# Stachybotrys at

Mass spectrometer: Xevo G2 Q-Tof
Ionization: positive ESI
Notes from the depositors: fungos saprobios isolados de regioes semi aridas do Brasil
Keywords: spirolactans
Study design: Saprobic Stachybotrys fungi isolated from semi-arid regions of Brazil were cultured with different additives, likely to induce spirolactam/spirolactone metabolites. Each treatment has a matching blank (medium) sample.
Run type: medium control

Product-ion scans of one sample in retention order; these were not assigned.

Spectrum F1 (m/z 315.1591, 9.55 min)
ABUNDANT, > 25 % at m/z 279.2321	315.1568.
LESS ABUNDANT, 5–25 % at m/z 81.0335	98.9785	121.1030	135.0008	145.0988	148.1186	165.0707	233.9681	251.2384	255.2269	257.1478	262.8618	267.2413	275.0128	313.2083	313.2568.

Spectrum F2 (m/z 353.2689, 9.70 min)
ABUNDANT, > 25 % at m/z 353.2667.
LESS ABUNDANT, 5–25 % at m/z 55.0532	62.9892	67.0533	97.0456	97.0985	133.0690	149.0641	153.0890	157.1210	191.9301	259.9790	280.2021	295.0211	298.1702	315.2692	319.0912	351.2280.

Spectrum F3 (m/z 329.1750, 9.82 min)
ABUNDANT, > 25 % at m/z 329.1718.
LESS ABUNDANT, 5–25 % at m/z 86.0959	91.0517	95.0868	107.9652	123.1110	147.1170	177.1624	192.1933	203.0525	206.1962	231.0536	250.2180	264.7956	268.2611	271.1721	277.2097	281.2466.

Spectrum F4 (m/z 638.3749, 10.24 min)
ABUNDANT, > 25 % at m/z 553.3873	554.3903.
LESS ABUNDANT, 5–25 % at m/z 313.1817	532.4098	553.2833	555.3921	556.4000	581.2394.
LOW ABUNDANCE, ≤ 5 % at m/z 89.0577	99.1140	107.9682	139.1104	186.0835	215.1422	217.1000	351.2468	531.4144	619.4400.

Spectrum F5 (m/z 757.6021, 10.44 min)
ABUNDANT, > 25 % at m/z 276.2681	576.5331	738.5876	739.5887.
LESS ABUNDANT, 5–25 % at m/z 96.0802	259.2406	277.2711	294.2780	300.2899	558.5234	559.5251	574.5189	577.5352	578.5409	594.5402	736.5693	737.5746	740.5907.

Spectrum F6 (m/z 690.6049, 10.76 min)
ABUNDANT, > 25 % at m/z 353.2654	354.2697	360.3231.
LESS ABUNDANT, 5–25 % at m/z 213.1854	338.3380	361.3255	553.3842	575.5076.
LOW ABUNDANCE, ≤ 5 % at m/z 67.0527	291.2016	301.0554	362.3300	410.2752	648.5007	649.4897	688.4644	688.4883	688.5248.

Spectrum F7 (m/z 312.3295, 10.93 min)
ABUNDANT, > 25 % at m/z 69.0684	70.0745	85.0297	91.0530	109.0650	109.1015	113.9622	116.1104	127.0363	131.9876	134.9199	145.9910	155.9777	183.1791	193.1932	237.1128	239.1403	249.9075.

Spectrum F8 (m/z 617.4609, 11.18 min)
ABUNDANT, > 25 % at m/z 617.4561.
LESS ABUNDANT, 5–25 % at m/z 107.9668.
LOW ABUNDANCE, ≤ 5 % at m/z 80.9508	133.0867	134.0441	143.0151	146.1286	179.1047	271.2214	279.0924	391.8208	483.2786	533.4466	546.9930	563.4586	585.4021	615.3923	615.5217.

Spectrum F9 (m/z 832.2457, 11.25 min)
ABUNDANT, > 25 % at m/z 167.0555	239.0945	299.0619	355.0691	356.0714	832.2410.
LESS ABUNDANT, 5–25 % at m/z 73.0456	147.0643	149.0460	225.0429	240.0950	281.0495	285.0087	300.0609	341.0164	344.9769	359.0285	415.0328.

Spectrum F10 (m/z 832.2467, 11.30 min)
ABUNDANT, > 25 % at m/z 167.0549	225.0425	239.0951	299.0621	355.0702	356.0712	832.2379.
LESS ABUNDANT, 5–25 % at m/z 73.0464	149.0444	221.0836	281.0512	285.0089	300.0609	301.0576	357.0655	359.0272	415.0361	418.9888.

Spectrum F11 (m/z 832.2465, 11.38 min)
ABUNDANT, > 25 % at m/z 239.0945	299.0613	355.0694	356.0705	832.2393.
LESS ABUNDANT, 5–25 % at m/z 73.0459	149.0440	167.0565	221.0830	225.0415	240.0961	281.0498	285.0099	300.0618	357.0664	359.0290	415.0363	429.0826.

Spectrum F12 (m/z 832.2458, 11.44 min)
ABUNDANT, > 25 % at m/z 239.0946	299.0607	355.0698	832.2383.
LESS ABUNDANT, 5–25 % at m/z 147.0650	149.0439	167.0542	221.0837	225.0427	240.0948	281.0510	285.0096	300.0611	356.0705	357.0702	359.0276	415.0354	577.1229.

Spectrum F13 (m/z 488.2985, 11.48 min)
ABUNDANT, > 25 % at m/z 129.9864	449.2102.
LESS ABUNDANT, 5–25 % at m/z 182.9514	341.3004	381.2987	382.3033	486.3495.
LOW ABUNDANCE, ≤ 5 % at m/z 130.0503	130.9881	132.9829	147.1236	152.9396	180.9533	200.9618	341.2459	399.2584	419.3120	456.2662.

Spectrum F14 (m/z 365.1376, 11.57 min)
ABUNDANT, > 25 % at m/z 365.1348.
LESS ABUNDANT, 5–25 % at m/z 67.0515	69.0695	79.0532	127.9842	146.9588	146.9855	151.0949	177.1626	190.1685	218.8693	225.8792	249.1447	260.0046	277.0333	300.1421	301.2783	363.1769.

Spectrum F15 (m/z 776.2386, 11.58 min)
ABUNDANT, > 25 % at m/z 129.9874	149.0450	223.0629	285.0125	297.0806	355.0707	357.0673	371.1004	372.1005	445.1179	719.5148.
LESS ABUNDANT, 5–25 % at m/z 225.0398	299.0596	359.0330	374.1052	429.0933	503.1111	776.2340.

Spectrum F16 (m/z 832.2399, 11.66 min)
ABUNDANT, > 25 % at m/z 239.0942	299.0616	355.0694	832.2390.
LESS ABUNDANT, 5–25 % at m/z 149.0452	167.0548	221.0829	225.0424	240.0956	281.0514	285.0092	300.0627	356.0697	357.0660	359.0290	415.0373	429.0893	503.1028.

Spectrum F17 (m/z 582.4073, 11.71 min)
ABUNDANT, > 25 % at m/z 582.4011.
LESS ABUNDANT, 5–25 % at m/z 80.9471	83.0852	95.0865	107.9646	113.0275	115.1123	173.1517	185.0741	243.1774	262.2523	264.2706	371.2452	546.5225	562.5101	563.5154	566.5531	580.4435.

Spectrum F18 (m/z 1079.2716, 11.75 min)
ABUNDANT, > 25 % at m/z 1077.2626	1079.2600.
LESS ABUNDANT, 5–25 % at m/z 355.0708	356.0716	357.0652	1076.3033.
LOW ABUNDANCE, ≤ 5 % at m/z 223.0648	225.0614	301.0582	302.0649	359.0641	363.0304	371.0963	372.1000	373.1010	431.0850	445.1184	1041.2712.

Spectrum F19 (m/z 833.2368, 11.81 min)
ABUNDANT, > 25 % at m/z 239.0949	299.0615	355.0689	356.0699	359.0273	833.2382.
LESS ABUNDANT, 5–25 % at m/z 91.0571	147.0641	149.0446	167.0550	221.0833	225.0423	281.0514	285.0089	300.0609	301.0598	357.0654	415.0370.

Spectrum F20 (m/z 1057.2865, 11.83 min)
ABUNDANT, > 25 % at m/z 299.0618	355.0695	356.0695	359.0269	371.1006	429.0873	445.1185	1057.2756.
LESS ABUNDANT, 5–25 % at m/z 223.0631	281.0533	285.0112	300.0615	357.0694	360.0275	372.1010	373.0959	430.0864	446.1215.

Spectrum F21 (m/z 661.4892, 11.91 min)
ABUNDANT, > 25 % at m/z 661.4850.
LESS ABUNDANT, 5–25 % at m/z 309.2778.
LOW ABUNDANCE, ≤ 5 % at m/z 80.9480	129.9878	135.0026	178.1165	283.2583	326.3088	343.9825	383.1440	428.2727	439.2019	594.5351	606.4022	608.3967	631.4399	658.6117	659.4599.

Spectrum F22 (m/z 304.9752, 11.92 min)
ABUNDANT, > 25 % at m/z 129.9881.
LESS ABUNDANT, 5–25 % at m/z 58.0666	85.9974	91.0544	103.0954	107.0720	130.9910	149.0215	199.0650	205.9710	212.2336	214.9865	239.0104	261.0215	303.1754.
LOW ABUNDANCE, ≤ 5 % at m/z 90.9748	278.0620	286.1596.

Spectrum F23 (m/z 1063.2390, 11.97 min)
ABUNDANT, > 25 % at m/z 1061.2344	1063.2291.
LESS ABUNDANT, 5–25 % at m/z 355.0699	356.0708	357.0679	358.0689	371.1000	373.0981	432.0806	1060.2743.
LOW ABUNDANCE, ≤ 5 % at m/z 239.0944	300.0634	359.0261	360.0305	372.1022	429.0921	433.0768	447.1176.

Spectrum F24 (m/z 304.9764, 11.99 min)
ABUNDANT, > 25 % at m/z 85.9975	129.9878.
LESS ABUNDANT, 5–25 % at m/z 91.0551	98.9184	121.0863	149.0232	161.0172	162.0737	170.1522	205.1831	212.2364	303.1889.
LOW ABUNDANCE, ≤ 5 % at m/z 80.9478	90.9733	130.9873	151.9729	169.9789.

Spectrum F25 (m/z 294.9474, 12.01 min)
ABUNDANT, > 25 % at m/z 80.9461	129.9864.
LESS ABUNDANT, 5–25 % at m/z 62.9817	85.9964	90.9764	107.0833	118.0809	129.0487	130.9875	149.0235	154.0832	158.9633	175.1113	226.0462	226.8893	229.9334	230.1353	236.9829.

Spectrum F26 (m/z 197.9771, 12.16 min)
ABUNDANT, > 25 % at m/z 62.9815	85.9981	90.9750	129.9855.
LESS ABUNDANT, 5–25 % at m/z 67.0515	91.0532	104.0123	130.9882	141.0573	158.9623	167.0887	170.0923	196.0718	196.1188.

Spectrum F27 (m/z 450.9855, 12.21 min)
ABUNDANT, > 25 % at m/z 129.9867	236.9854	276.9810	343.9834.
LESS ABUNDANT, 5–25 % at m/z 62.9816	85.9960	90.9773	130.9872	151.9689	237.9882	343.2305	344.9787	381.2979	382.3016	383.3003	449.2025	449.2964	449.3582.

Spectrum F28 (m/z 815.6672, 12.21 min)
ABUNDANT, > 25 % at m/z 815.6566.
LESS ABUNDANT, 5–25 % at m/z 129.9865.
LOW ABUNDANCE, ≤ 5 % at m/z 62.9829	87.0430	145.9606	232.1284	265.9653	333.9497	433.2911	618.4294	633.9005	649.5598	712.9672	744.5812	751.4756	812.6169	813.4992	813.6086.

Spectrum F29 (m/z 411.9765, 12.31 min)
ABUNDANT, > 25 % at m/z 129.9864	236.9846.
LESS ABUNDANT, 5–25 % at m/z 57.0684	85.9959	135.0029	151.9704	237.9690	237.9890	276.9690	302.1421	304.9736	305.9786	343.9839	344.9885	410.3827.
LOW ABUNDANCE, ≤ 5 % at m/z 165.0930	274.1888	396.4183.

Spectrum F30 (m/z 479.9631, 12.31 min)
ABUNDANT, > 25 % at m/z 129.9869	151.9712	236.9840	304.9724	343.9826.
LESS ABUNDANT, 5–25 % at m/z 83.0837	85.9967	161.0175	237.9681	265.9634	270.3117	276.9771	327.2251	373.2266	441.2944	478.3224	478.3914	478.4395.
